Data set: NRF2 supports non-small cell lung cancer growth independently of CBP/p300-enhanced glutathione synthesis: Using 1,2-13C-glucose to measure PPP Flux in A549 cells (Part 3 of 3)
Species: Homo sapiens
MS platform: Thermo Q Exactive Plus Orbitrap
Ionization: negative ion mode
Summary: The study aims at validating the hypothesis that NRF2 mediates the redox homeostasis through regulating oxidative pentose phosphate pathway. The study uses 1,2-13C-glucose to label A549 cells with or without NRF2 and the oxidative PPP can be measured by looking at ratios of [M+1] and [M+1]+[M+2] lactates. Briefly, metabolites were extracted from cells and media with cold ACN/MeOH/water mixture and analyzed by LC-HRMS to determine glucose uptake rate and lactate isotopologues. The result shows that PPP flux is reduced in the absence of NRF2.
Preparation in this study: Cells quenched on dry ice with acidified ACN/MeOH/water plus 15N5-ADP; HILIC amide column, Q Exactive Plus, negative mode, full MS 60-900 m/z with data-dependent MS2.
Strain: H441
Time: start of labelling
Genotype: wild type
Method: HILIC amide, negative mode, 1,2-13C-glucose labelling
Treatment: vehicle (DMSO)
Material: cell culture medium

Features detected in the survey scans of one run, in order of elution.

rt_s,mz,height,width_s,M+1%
309,217.011,1.4e5,3,-
309,249.100,8.2e4,10,-
309,385.058,8.1e4,5,-
309,510.762,7.4e4,4,-
309,155.063,7.2e4,3,-
309,141.070,6.3e4,2,-
309,61.032,5.8e4,4,-
309,336.898,5.7e4,6,-
309,117.927,8.1e5,39,-
309,303.013,1.2e5,31,-
309,95.980,6.7e4,8,-
310,240.870,5.9e4,28,-
310,512.093,7.1e4,2,-
310,237.957,6.1e4,32,-
310,159.102,5.8e4,23,-
310,61.971,2.7e5,2,-
311,123.901,7.4e5,12,-
311,116.933,4.8e5,18,-
311,237.950,2.0e5,66,-
311,327.086,1.5e5,28,-
311,217.011,1.4e5,3,-
311,154.994,1.1e5,161,-
311,298.060,8.2e4,8,-
311,88.003,5.7e4,3,-
312,62.003,2.7e5,5,-
312,169.873,6.6e4,23,-
312,248.990,6.4e4,13,-
312,217.106,6.2e4,11,-
312,155.063,7.8e4,5,-
312,169.876,1.6e5,2,-
312,141.070,6.6e4,6,-
312,141.021,6.3e4,1,-
312,137.026,6.3e4,3,-
313,125.899,2.8e5,8,-
313,161.913,8.0e4,24,-
313,165.021,6.4e4,6,-
314,155.007,8.1e4,8,-
314,233.978,1.4e5,9,-
315,313.931,1.2e6,83,-
315,169.877,1.8e5,4,-
315,278.000,9.3e5,82,-
315,310.902,1.9e5,56,-
315,130.930,6.4e4,2,-
315,94.979,9.8e5,2,-
315,136.990,4.3e5,28,-
315,154.938,8.1e4,7,-
315,216.992,7.6e4,12,-
315,141.010,6.2e4,15,-
315,155.107,6.2e4,22,-
315,216.899,5.9e4,8,-
315,388.561,1.5e5,5,-
315,310.848,6.9e4,2,-
315,352.927,6.5e4,29,-
315,518.752,6.3e4,7,-
315,102.055,5.8e4,22,-
316,383.567,1.7e5,3,-
316,288.291,7.4e4,4,-
316,94.979,1.0e6,4,7
316,325.967,1.0e5,29,-
317,383.819,9.8e4,2,-
317,65.013,1.2e6,1,-
317,141.022,6.5e4,3,-
318,60.001,1.6e5,7,-
318,279.000,1.2e5,15,-
318,270.889,7.0e4,5,-
318,316.982,6.9e4,19,-
318,216.994,5.8e4,4,-
318,65.013,1.3e6,3,-
318,248.846,7.7e4,7,-
318,217.011,1.3e5,2,-
318,169.876,1.7e5,2,-
319,373.897,5.8e4,45,-
319,120.021,1.5e5,4,-
319,209.934,1.3e5,44,-
319,154.946,8.4e5,52,-
319,137.026,7.6e4,6,-
319,197.118,6.2e4,21,-
320,125.899,2.5e5,3,-
320,169.876,1.6e5,2,-
320,65.013,1.2e6,2,-
320,362.399,7.2e4,3,-
320,141.070,6.5e4,9,-
320,62.003,2.7e5,4,-
320,249.099,8.1e4,11,-
321,61.971,2.1e5,2,-
321,94.979,9.9e5,2,6
321,224.877,8.3e4,16,-
321,165.021,6.4e4,12,-
322,220.970,1.6e5,56,-
322,123.901,7.4e5,11,-
322,141.019,1.2e5,3,-
322,388.812,8.0e4,16,-
322,392.908,7.4e4,5,-
322,154.940,6.3e4,2,-
322,217.106,6.9e4,11,-
322,65.013,1.2e6,6,-
322,456.995,1.1e5,8,-
322,116.968,5.7e4,22,-
323,94.979,9.8e5,4,-
323,129.055,3.4e5,23,-
323,169.876,1.6e5,5,-
323,157.050,1.3e5,69,-
323,155.063,8.7e4,8,-
323,112.954,3.3e5,81,-
323,328.070,1.3e5,44,-
323,130.930,7.2e4,17,-
323,483.588,6.4e4,2,-
323,142.040,5.8e4,9,-
323,125.899,2.6e5,5,-
323,137.034,8.1e4,11,-
324,137.026,7.3e4,4,-
324,120.021,1.3e5,2,-
324,217.011,1.2e5,3,-
324,155.007,8.0e4,8,-
324,141.022,6.6e4,6,-
324,355.978,2.3e5,67,-
325,249.986,6.4e4,18,-
326,154.938,8.5e4,8,-
326,116.886,5.7e4,11,-
326,248.846,7.7e4,8,-
326,178.842,6.5e4,4,-
326,566.598,6.6e4,7,-
326,216.899,6.0e4,10,-
327,125.899,2.5e5,2,-
327,389.063,7.7e4,8,-
327,120.021,1.7e5,9,-
327,216.991,6.7e4,5,-
327,267.036,6.0e4,20,-
328,121.029,4.8e5,2,-
328,125.899,2.2e5,2,-
329,134.864,7.5e4,6,-
329,140.961,6.6e4,11,-
329,61.019,1.7e5,3,-
329,137.026,7.7e4,9,-
330,217.011,1.2e5,2,-
330,307.957,7.6e4,40,-
330,233.924,1.0e5,7,-
331,369.097,1.4e5,43,-
331,217.106,6.0e4,10,-
331,116.933,4.1e5,1,-
331,355.081,7.1e4,6,-
331,249.100,6.9e4,7,-
331,141.070,6.2e4,9,-
331,218.963,5.9e4,24,-
331,304.928,5.7e4,32,-
332,217.011,1.2e5,3,-
332,169.876,1.7e5,5,-
332,116.933,4.3e5,2,-
333,288.291,7.2e4,2,-
333,168.980,5.7e4,17,-
333,376.734,6.8e4,2,-
333,125.899,2.6e5,6,-
334,283.228,5.9e4,32,-
334,141.010,5.7e4,12,-
334,248.962,8.9e4,17,-
335,137.026,8.2e4,5,-
335,155.063,8.7e4,7,-
335,155.007,8.4e4,28,-
335,65.013,1.1e6,2,-
335,169.876,1.5e5,4,-
335,234.921,7.9e4,15,-
336,248.989,6.4e4,14,-
336,288.040,5.9e4,2,-
336,149.944,1.6e5,95,-
336,383.818,6.1e4,2,-
337,288.291,7.0e4,2,-
337,123.901,7.7e5,11,-
337,248.845,6.5e4,7,-
337,225.149,6.0e4,7,-
337,200.022,1.1e5,26,-
338,125.899,2.7e5,4,-
338,354.086,9.3e4,33,-
338,282.795,6.8e4,8,-
338,217.011,1.1e5,2,-
338,216.992,7.0e4,9,-
338,386.869,5.9e4,4,-
338,94.979,9.9e5,5,-
338,217.106,5.9e4,7,-
339,136.990,3.9e5,22,-
339,169.876,1.5e5,1,-
339,132.922,1.2e5,15,-
339,316.982,5.9e4,11,-
339,155.063,8.4e4,7,-
339,217.011,1.3e5,4,-
339,229.979,5.8e4,12,-
340,121.029,4.1e5,1,-
341,116.933,4.0e5,1,-
341,425.123,2.5e5,54,-
341,125.899,2.5e5,3,-
341,154.940,6.1e4,3,-
342,129.055,3.5e5,114,-
342,169.876,1.7e5,3,-
342,141.070,6.1e4,7,-
342,116.933,4.2e5,1,-
342,249.100,6.6e4,7,-
343,217.011,1.2e5,6,-
343,62.984,1.1e5,20,-
343,76.969,7.8e4,2,-
343,94.979,8.6e5,2,-
343,169.876,1.4e5,2,-
344,120.021,8.3e4,8,-
344,94.979,1.0e6,3,-
344,154.938,8.5e4,4,-
344,165.021,6.3e4,18,-
344,248.847,5.7e4,4,-
345,125.899,2.4e5,1,-
346,125.899,2.5e5,1,-
346,217.106,6.4e4,7,-
346,116.933,4.2e5,1,-
346,60.031,1.5e5,3,-
346,511.425,6.3e4,2,-
347,65.013,9.7e5,3,-
347,61.032,6.2e4,3,-
347,60.019,2.0e5,2,-
347,341.102,6.8e4,6,-
347,248.984,5.7e4,14,-
347,94.979,9.6e5,4,5
347,175.060,6.5e4,14,-
348,137.026,7.7e4,9,-
348,154.940,6.9e4,3,-
348,121.029,3.5e5,1,-
349,255.087,6.1e4,28,-
349,169.876,1.5e5,3,-
349,76.969,9.9e4,13,-
349,155.062,8.3e4,4,-
349,141.070,5.8e4,4,-
350,227.092,6.4e4,2,-
352,116.933,4.3e5,10,-
352,216.899,5.7e4,6,-
352,217.011,1.1e5,4,-
352,120.019,8.7e4,3,-
352,154.938,7.6e4,5,-
353,65.013,9.0e5,1,-
353,123.901,8.1e5,28,-
353,94.979,9.1e5,4,-
353,155.007,8.1e4,2,-
353,125.899,2.8e5,9,-
353,242.103,5.8e4,9,-
353,226.985,7.2e4,7,-
354,169.876,1.6e5,4,-
354,309.171,6.0e4,14,-
354,293.176,1.3e5,19,-
354,155.063,8.1e4,8,-
354,496.160,7.7e4,21,-
354,65.013,9.2e5,2,-
354,224.989,2.8e5,10,-
354,469.160,1.2e5,15,-
354,186.076,1.1e5,15,-
355,169.876,1.4e5,3,-
355,399.126,6.5e4,15,-
355,267.054,8.5e4,19,-
355,327.003,7.0e4,15,-
355,196.054,6.2e4,3,-
356,62.020,1.7e5,39,-
356,60.018,2.2e5,2,-
356,61.972,1.3e5,3,-
356,60.001,1.2e5,2,-
356,217.106,7.0e4,7,-
356,154.940,5.8e4,3,-
356,94.979,8.6e5,1,-
357,65.013,8.0e5,3,-
357,60.031,1.5e5,4,-
357,125.899,3.1e5,6,-
358,217.011,1.4e5,3,-
358,76.969,9.3e4,4,-
358,137.026,6.3e4,9,-
358,60.019,2.0e5,2,-
358,169.876,1.6e5,10,-
358,155.007,7.9e4,6,-
359,65.013,9.2e5,4,-
360,116.933,4.5e5,2,-
360,248.989,6.5e4,7,-
362,125.899,2.4e5,6,-
362,217.011,1.3e5,5,-
362,248.960,7.1e4,18,-
362,180.087,5.9e4,7,-
362,364.562,5.7e4,8,-
362,116.933,5.1e5,31,-
362,383.066,1.1e5,8,-
362,216.899,6.2e4,8,-
362,325.184,9.9e4,23,-
363,329.030,1.5e5,16,-
363,365.556,9.0e4,9,-
363,282.545,6.8e4,2,-
363,117.927,6.2e5,1,-
364,155.007,8.1e4,4,-
364,383.568,7.4e4,5,-
364,161.913,6.1e4,10,-
364,112.954,3.3e5,41,-
364,511.425,9.5e4,8,-
364,125.899,2.2e5,3,-
364,61.019,1.6e5,4,-
364,165.021,6.7e4,15,-
365,217.106,6.4e4,5,-
365,61.032,6.3e4,4,-
365,94.979,9.9e5,11,-
365,95.951,3.9e5,25,-
365,374.992,3.5e5,124,-
365,60.031,1.4e5,4,-
365,155.063,8.3e4,4,-
365,95.975,6.0e4,8,-
365,384.389,7.4e4,7,-
366,377.061,2.2e5,6,-
366,137.026,6.9e4,1,-
366,141.055,5.8e4,6,-
366,388.561,6.1e4,3,-
366,68.013,1.6e5,1,-
366,76.969,9.4e4,23,-
366,377.731,6.1e4,11,-
367,216.899,6.2e4,11,-
367,154.938,8.0e4,7,-
367,125.899,2.0e5,2,-
367,62.003,1.2e5,2,-
368,65.013,9.7e5,5,-
369,65.013,8.0e5,1,-
369,159.102,6.2e4,23,-
369,107.035,5.8e4,2,-
369,122.035,1.5e5,1,-
369,125.034,1.2e5,5,-
369,148.051,8.5e4,3,-
369,116.034,8.5e4,3,-
369,139.050,8.1e4,6,-
369,152.045,5.9e4,5,-
369,94.979,9.1e5,3,-
370,117.018,2.8e5,9,-
370,65.013,9.0e5,2,-
370,125.899,1.8e5,2,-
371,135.944,5.3e5,15,-
371,92.024,1.2e5,9,-
371,85.003,8.2e4,8,-
371,113.034,9.2e4,6,-
371,248.987,6.7e4,34,-
371,383.568,9.8e4,1,-
371,137.026,6.1e4,2,-
372,125.899,1.4e5,2,-
372,96.008,7.7e4,6,-
372,83.024,1.2e6,7,-
372,65.013,9.0e5,2,-
373,106.040,6.6e5,6,-
373,98.023,4.5e5,6,-
373,134.035,8.9e4,3,-
373,155.045,7.4e4,12,-
373,155.064,7.8e4,3,-
373,61.032,5.7e4,3,-
373,65.013,9.0e5,3,-
374,94.979,9.1e5,5,6
374,125.899,1.9e5,5,-
374,383.066,9.9e4,6,-
374,137.034,8.7e4,13,-
374,110.035,1.2e5,1,-
374,127.050,7.1e4,11,-
374,121.039,6.7e4,7,-
374,138.042,6.6e4,4,-
374,99.019,1.0e5,9,-
375,94.979,8.8e5,2,-
375,383.317,1.1e5,3,-
375,217.106,6.8e4,7,-
375,108.019,6.1e4,5,-
375,109.039,3.9e5,1,-
375,68.013,3.7e5,1,-
375,95.024,1.7e5,1,-
375,82.028,1.3e5,13,-
375,107.024,1.3e5,2,-
375,102.018,1.3e5,3,-
375,136.050,1.2e5,3,-
375,124.050,1.1e5,1,-
375,94.029,8.0e4,8,-
375,86.023,7.1e4,3,-
375,105.045,6.1e4,12,-
376,155.063,7.9e4,5,-
377,383.567,6.0e4,3,-
378,94.979,9.6e5,3,-
378,365.054,1.9e5,25,-
378,243.033,1.3e5,3,-
378,216.992,8.1e4,77,-
378,154.938,7.9e4,4,-
378,137.026,7.5e4,11,-
378,216.994,7.0e4,26,-
378,216.899,6.5e4,5,-
378,110.023,6.1e4,8,-
379,125.899,1.9e5,4,-
379,217.011,1.2e5,3,-
380,248.989,6.1e4,9,-
380,117.927,6.8e5,20,-
380,118.926,2.0e5,24,-
380,164.512,6.4e4,11,-
380,155.063,7.8e4,6,-
380,217.106,6.4e4,5,-
381,511.090,6.8e4,17,-
381,61.032,6.4e4,5,-
381,119.024,5.8e4,11,-
382,125.899,1.9e5,3,-
382,243.368,6.3e4,8,-
382,68.013,2.5e5,2,-
382,155.007,8.5e4,3,-
383,106.040,4.5e5,2,-
383,109.039,1.9e5,3,-
383,217.011,1.1e5,2,-
383,270.926,8.5e4,15,-
383,107.024,6.5e4,2,-
